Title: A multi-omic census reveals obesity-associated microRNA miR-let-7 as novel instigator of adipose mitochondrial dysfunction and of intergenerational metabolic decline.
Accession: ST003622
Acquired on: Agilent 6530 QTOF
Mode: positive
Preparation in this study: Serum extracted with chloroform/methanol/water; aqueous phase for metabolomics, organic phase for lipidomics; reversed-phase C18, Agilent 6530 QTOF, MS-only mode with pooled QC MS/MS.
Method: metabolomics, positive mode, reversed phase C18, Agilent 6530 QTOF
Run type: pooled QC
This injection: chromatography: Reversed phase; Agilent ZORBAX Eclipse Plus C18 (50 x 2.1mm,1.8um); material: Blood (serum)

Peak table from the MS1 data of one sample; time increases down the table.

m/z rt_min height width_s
182.0864 2.90 5.1e2 3
106.9910 2.90 3.4e2 5
120.0197 2.90 3.3e2 2
152.0289 2.90 7.8e2 3
395.1427 2.90 6.8e2 4
960.9672 2.90 6.5e2 18
418.1894 2.90 6.4e2 3
213.1225 2.90 5.1e2 2
142.9614 2.91 1.9e3 55
236.9415 2.91 8.7e2 4
186.9760 2.91 8.5e2 4
208.9435 2.91 6.6e2 10
195.1230 2.91 6.0e2 2
117.9363 2.91 5.3e2 15
695.1374 2.91 3.8e2 5
117.0554 2.91 3.7e2 2
110.0105 2.92 1.8e3 9
130.5257 2.92 5.6e2 10
361.1351 2.92 5.0e2 10
72.9855 2.92 4.6e2 6
217.1538 2.92 1.2e3 4
199.0260 2.92 6.5e2 3
102.1241 2.92 6.5e2 2
187.1426 2.92 6.2e2 4
111.0110 2.92 5.5e2 4
133.0480 2.93 7.1e2 4
99.9726 2.93 5.1e2 2
112.9582 2.93 4.1e2 5
137.0641 2.93 3.9e2 2
155.9771 2.93 3.9e2 4
95.9711 2.93 3.8e2 4
836.1609 2.93 3.3e2 4
207.9845 2.94 1.3e3 17
186.9717 2.94 6.1e2 4
85.0285 2.94 5.9e2 10
107.0875 2.94 5.5e2 13
204.1186 2.94 5.3e2 1
122.2115 2.94 3.4e2 3
122.1407 2.94 8.8e2 6
149.9889 2.94 8.4e2 2
161.0194 2.94 8.0e2 3
100.9329 2.94 7.1e2 4
185.0374 2.94 6.6e2 4
348.1655 2.94 6.1e2 4
247.9392 2.94 5.3e2 4
385.0059 2.94 3.3e2 2
253.0256 2.95 1.5e3 6
194.1163 2.95 1.3e3 7
212.0005 2.95 1.2e3 5
123.0566 2.95 9.7e2 8
133.1006 2.95 5.6e2 6
106.0511 2.95 4.0e2 5
180.9896 2.97 1.2e3 12
228.0426 2.97 1.1e3 5
923.2518 2.97 8.1e2 4
156.9681 2.97 7.8e2 5
102.1272 2.97 5.4e2 3
178.9920 2.97 5.1e2 4
193.9287 2.98 1.0e3 4
104.0719 2.98 4.1e2 4
170.9614 2.98 3.4e2 3
717.1289 2.98 3.4e2 2
194.1205 2.98 1.3e3 6
200.9973 2.98 6.5e2 8
162.1112 2.98 6.2e2 9
99.9687 2.98 4.9e2 3
72.9881 2.98 4.5e2 8
64.0819 2.98 3.9e2 5
181.9864 2.99 1.2e3 17
127.0380 2.99 9.3e2 11
137.9665 2.99 5.1e2 3
341.1607 2.99 4.6e2 4
139.9637 3.00 1.7e3 7
183.9859 3.00 1.2e3 6
152.0249 3.00 9.2e2 5
132.0038 3.00 7.9e2 5
441.2953 3.00 7.2e2 8
923.3408 3.00 5.6e2 5
174.0332 3.00 4.6e2 5
199.9859 3.00 8.4e2 3
132.0013 3.00 6.7e2 12
180.0858 3.00 6.1e2 5
90.9777 3.00 5.8e2 13
120.0649 3.00 4.3e2 3
195.1188 3.00 4.0e2 2
391.2784 3.00 3.5e2 7
103.0394 3.01 1.0e3 17
156.9733 3.01 9.4e2 9
60.9854 3.01 3.3e2 2
138.9675 3.02 6.9e2 7
166.9609 3.02 4.3e2 4
91.0054 3.02 3.6e2 3
146.0714 3.02 1.1e3 7
61.0364 3.03 1.1e3 6
186.0721 3.03 7.8e2 5
100.9354 3.03 6.5e2 3
145.9571 3.03 5.9e2 4
694.1394 3.03 1.8e3 3
223.9913 3.03 1.8e3 5
110.0123 3.03 1.6e3 2
95.9705 3.03 4.4e2 4
196.9930 3.03 4.2e2 3
89.5843 3.03 4.0e2 5
716.1235 3.04 1.1e3 130
140.9623 3.04 1.1e3 14
143.9577 3.04 9.8e2 9
217.1021 3.04 7.1e2 6
115.0730 3.04 6.3e2 3
287.8917 3.04 5.7e2 5
152.4738 3.04 5.3e2 3
120.9591 3.04 4.4e2 5
120.0222 3.04 3.9e2 5
732.0998 3.04 3.9e2 4
129.0170 3.04 3.4e2 4
323.0662 3.04 8.6e2 4
133.9273 3.04 5.5e2 5
144.9811 3.04 4.6e2 5
89.0085 3.07 8.3e2 9
162.1025 3.07 4.1e2 4
257.9675 3.07 1.1e3 12
203.0515 3.07 7.5e2 6
208.9419 3.07 6.2e2 7
85.0266 3.07 5.0e2 3
137.9625 3.08 5.0e2 6
925.0205 3.08 4.0e2 5
118.1747 3.08 3.3e2 8
156.0452 3.08 1.7e3 15
183.9873 3.08 1.3e3 20
100.1553 3.08 9.5e2 3
143.1318 3.08 8.3e2 4
102.1248 3.08 6.9e2 4
139.9649 3.09 1.8e3 11
154.0824 3.09 6.2e2 2
89.5814 3.09 4.8e2 1
162.1098 3.09 4.7e2 3
961.9594 3.09 3.6e2 4
60.9856 3.09 5.1e2 10
245.1493 3.10 1.2e3 14
139.0475 3.10 5.3e2 2
190.9756 3.10 4.3e2 5
944.9926 3.10 1.1e3 96
128.0703 3.10 1.1e3 13
200.9971 3.10 5.9e2 2
204.1208 3.10 5.2e2 3
104.0084 3.10 4.6e2 13
234.0284 3.11 1.3e3 4
441.2929 3.11 8.0e2 2
186.9733 3.12 9.1e2 3
160.9640 3.12 4.9e2 2
143.9925 3.12 7.7e2 11
155.9716 3.12 5.1e2 4
144.0335 3.13 1.5e3 1
236.9384 3.13 1.2e3 23
199.9891 3.13 8.7e2 5
119.0869 3.13 6.5e2 8
122.1749 3.13 5.2e2 12
182.0858 3.13 3.6e2 4
193.9310 3.13 6.7e2 9
133.0968 3.13 6.4e2 4
132.0052 3.13 6.2e2 9
137.9652 3.13 5.2e2 4
223.9901 3.14 1.8e3 29
203.0544 3.14 8.0e2 2
104.1059 3.14 6.5e2 37
110.0599 3.14 5.6e2 3
195.1219 3.14 5.6e2 7
271.9145 3.14 4.4e2 3
111.0100 3.14 3.9e2 4
199.0259 3.14 6.9e2 8
166.9563 3.14 3.9e2 2
198.0915 3.14 3.2e2 3
186.0763 3.15 1.2e3 7
160.1053 3.15 7.6e2 5
156.9708 3.15 7.1e2 5
191.0779 3.15 4.7e2 1
153.9541 3.15 4.7e2 6
112.0112 3.15 3.6e2 3
151.0352 3.15 1.3e3 66
181.9896 3.15 1.1e3 5
123.0556 3.15 1.0e3 6
294.0171 3.15 7.0e2 5
178.9892 3.15 6.6e2 3
85.0285 3.15 5.0e2 7
90.9749 3.15 3.7e2 4
207.9855 3.16 1.4e3 51
61.0359 3.16 9.7e2 3
171.9913 3.16 9.1e2 7
247.9422 3.16 5.9e2 5
110.0637 3.16 5.6e2 7
114.1532 3.16 3.6e2 5
280.9934 3.16 3.5e2 4
285.0826 3.16 3.2e2 4
195.1190 3.17 4.8e2 2
695.1351 3.17 3.8e2 6
716.1158 3.17 9.5e2 4
340.1613 3.17 5.8e2 5
152.1060 3.17 5.6e2 1
100.9322 3.17 5.1e2 3
126.9851 3.18 6.0e2 3
191.0861 3.18 4.8e2 4
80.9449 3.18 4.3e2 8
182.0854 3.18 5.1e2 3
123.0590 3.19 1.0e3 4
203.0504 3.19 9.3e2 8
656.1718 3.19 9.3e2 4
89.0074 3.19 8.4e2 7
100.9350 3.19 7.7e2 7
145.9567 3.19 6.6e2 7
99.9682 3.19 5.4e2 8
124.9624 3.19 3.0e2 4
204.1186 3.19 8.0e2 3
355.0470 3.19 6.2e2 4
151.0943 3.19 5.2e2 9
115.0705 3.19 4.9e2 4
160.9658 3.19 4.3e2 5
56.9430 3.22 8.6e2 44
138.9653 3.22 8.1e2 18
269.1080 3.22 6.2e2 4
107.0857 3.22 6.0e2 7
285.0781 3.22 5.5e2 3
925.0149 3.22 5.3e2 14
224.9896 3.22 5.1e2 5
150.0562 3.22 3.8e2 4
430.9133 3.22 3.3e2 4
195.9938 3.22 1.6e3 66
69.0333 3.22 1.3e3 5
177.1020 3.22 1.0e3 11
65.0196 3.22 3.8e2 3
61.0370 3.23 1.1e3 27
170.0812 3.23 9.1e2 3
165.1010 3.23 7.7e2 4
182.0820 3.23 5.4e2 3
143.1621 3.23 5.0e2 4
60.0469 3.23 1.4e3 37
160.0774 3.23 1.2e3 3
142.0509 3.23 9.9e2 2
174.9546 3.23 8.4e2 9
287.8901 3.23 6.3e2 9
137.9629 3.23 6.3e2 5
88.9815 3.23 5.9e2 17
143.9594 3.24 1.1e3 7
224.1279 3.24 1.5e3 24
149.9864 3.24 1.2e3 28
108.9612 3.24 1.1e3 32
183.0969 3.24 6.9e2 3
234.9472 3.24 5.8e2 7
95.9708 3.24 4.4e2 5
213.0845 3.25 1.1e3 3
103.0387 3.25 1.0e3 8
208.9426 3.25 7.7e2 13
441.2996 3.25 6.9e2 14
195.1225 3.25 6.7e2 5
185.9842 3.25 4.6e2 3
104.0085 3.25 3.8e2 7
257.9681 3.25 1.1e3 15
123.0539 3.25 7.8e2 7
126.0496 3.25 7.5e2 2
122.1422 3.25 7.3e2 5
139.0500 3.25 6.4e2 6
133.1022 3.25 5.8e2 9
836.1621 3.25 3.8e2 3
142.0537 3.26 1.0e3 4
199.9861 3.26 7.2e2 3
129.0579 3.26 4.4e2 3
193.9264 3.26 6.1e2 3
960.9713 3.26 4.8e2 12
222.1096 3.26 4.1e2 4
190.9751 3.26 4.0e2 2
430.9096 3.26 3.5e2 6
262.0023 3.26 3.4e2 2
245.1496 3.27 1.9e3 4
146.0725 3.27 1.4e3 9
336.0676 3.27 1.3e3 4
131.9302 3.27 1.1e3 13
90.0107 3.27 9.3e2 3
264.0755 3.27 6.0e2 6
223.9882 3.28 1.5e3 3
181.9842 3.28 8.4e2 3
186.9738 3.28 7.2e2 4
151.0963 3.28 5.6e2 2
231.0749 3.28 5.5e2 4
139.9652 3.28 1.7e3 9
162.1114 3.28 4.2e2 3
96.9614 3.29 1.3e3 46
298.1126 3.29 1.2e3 4
160.0748 3.29 8.0e2 14
72.9862 3.29 4.4e2 13
224.9866 3.29 4.1e2 5
371.1924 3.31 1.6e3 5
128.0698 3.31 8.1e2 9
180.9883 3.32 1.2e3 10
138.9680 3.32 8.7e2 5
178.9888 3.32 5.7e2 5
391.2823 3.32 4.9e2 4
142.0567 3.32 8.5e2 3
203.0524 3.32 8.4e2 11
420.3145 3.32 5.9e2 5
268.1032 3.32 3.6e2 3
68.9938 3.33 1.5e3 4
203.0491 3.33 9.5e2 5
174.9566 3.33 8.1e2 5
150.0562 3.33 8.1e2 3
199.0285 3.33 7.4e2 8
100.9314 3.33 5.1e2 3
146.0749 3.35 1.6e3 8
183.9857 3.35 1.3e3 3
143.9577 3.35 1.0e3 11
198.0000 3.35 9.4e2 4
151.0915 3.35 6.3e2 13
247.9452 3.35 5.5e2 11
152.0249 3.35 1.1e3 18
144.9798 3.35 5.1e2 5
185.9814 3.35 3.5e2 3
184.9855 3.36 1.7e3 29
200.9949 3.36 8.7e2 16
143.1310 3.36 7.4e2 3
132.0035 3.36 7.0e2 6
133.9260 3.36 6.1e2 14
55.9349 3.36 4.8e2 38
175.0986 3.37 9.1e2 4
174.9522 3.37 8.0e2 2
236.9417 3.37 7.9e2 20
287.8921 3.37 5.3e2 36
215.0895 3.37 4.9e2 4
717.1192 3.37 4.7e2 11
339.1476 3.37 4.5e2 2
695.1398 3.37 4.1e2 8
258.0957 3.37 2.9e2 2
294.5964 3.37 5.8e2 6
139.0488 3.37 5.6e2 2
193.1092 3.37 5.0e2 2
155.9734 3.37 3.9e2 8
143.9927 3.38 9.1e2 2
127.0393 3.38 8.6e2 12
332.1313 3.38 8.1e2 3
342.1871 3.38 7.5e2 3
142.0884 3.38 7.0e2 2
234.9438 3.38 4.9e2 2
171.0654 3.38 4.3e2 4
208.9482 3.38 6.7e2 2
247.9419 3.38 5.1e2 28
228.1417 3.38 4.9e2 2
259.9664 3.38 4.7e2 2
140.9607 3.39 7.5e2 5
199.0260 3.39 6.2e2 6
204.1218 3.39 5.9e2 3
132.0059 3.39 9.6e2 5
186.0758 3.39 8.3e2 24
203.0484 3.39 7.7e2 8
527.2088 3.40 6.0e2 3
960.9641 3.40 4.9e2 8
695.1451 3.40 3.7e2 12
144.0357 3.43 1.2e3 21
255.9811 3.43 7.9e2 4
171.9926 3.43 7.7e2 9
836.1723 3.43 3.4e2 7
177.0974 3.43 6.4e2 18
925.0044 3.43 4.7e2 12
391.2828 3.43 3.5e2 8
264.0737 3.43 3.4e2 13
186.9677 3.47 7.6e2 7
208.9442 3.47 4.4e2 7
207.9841 3.51 1.1e3 13
133.1027 3.51 5.5e2 16
111.0148 3.51 4.0e2 10
128.0677 3.53 1.7e3 12
99.0449 3.53 1.3e3 10
419.3142 3.53 1.3e3 103
393.1385 3.53 7.4e2 10
441.2943 3.53 7.0e2 21
141.0690 3.53 6.1e2 21
99.9693 3.56 5.0e2 10
85.0279 3.56 3.3e2 12
88.5091 3.60 1.1e3 49
181.9852 3.60 9.9e2 17
149.9508 3.60 4.7e2 17
117.9344 3.60 3.8e2 9
131.9287 3.62 1.0e3 32
151.0944 3.62 9.7e2 12
180.9888 3.62 9.2e2 9
123.0606 3.62 7.3e2 16
109.9534 3.62 4.5e2 13
104.0092 3.62 3.4e2 16
60.9857 3.62 3.2e2 10
159.9675 3.64 1.5e3 49
182.0844 3.64 1.0e3 9
140.9618 3.64 9.8e2 10
178.9877 3.64 4.7e2 14
91.0062 3.64 3.8e2 16
224.1269 3.66 1.4e3 28
257.1027 3.66 1.3e3 4
113.9632 3.66 1.0e3 16
143.9943 3.66 6.9e2 4
134.0832 3.66 4.7e2 11
116.0715 3.69 1.8e3 4
127.0387 3.69 7.0e2 17
109.9481 3.69 6.7e2 27
137.9630 3.69 4.9e2 17
925.0228 3.69 3.8e2 3
89.6097 3.69 3.0e2 11
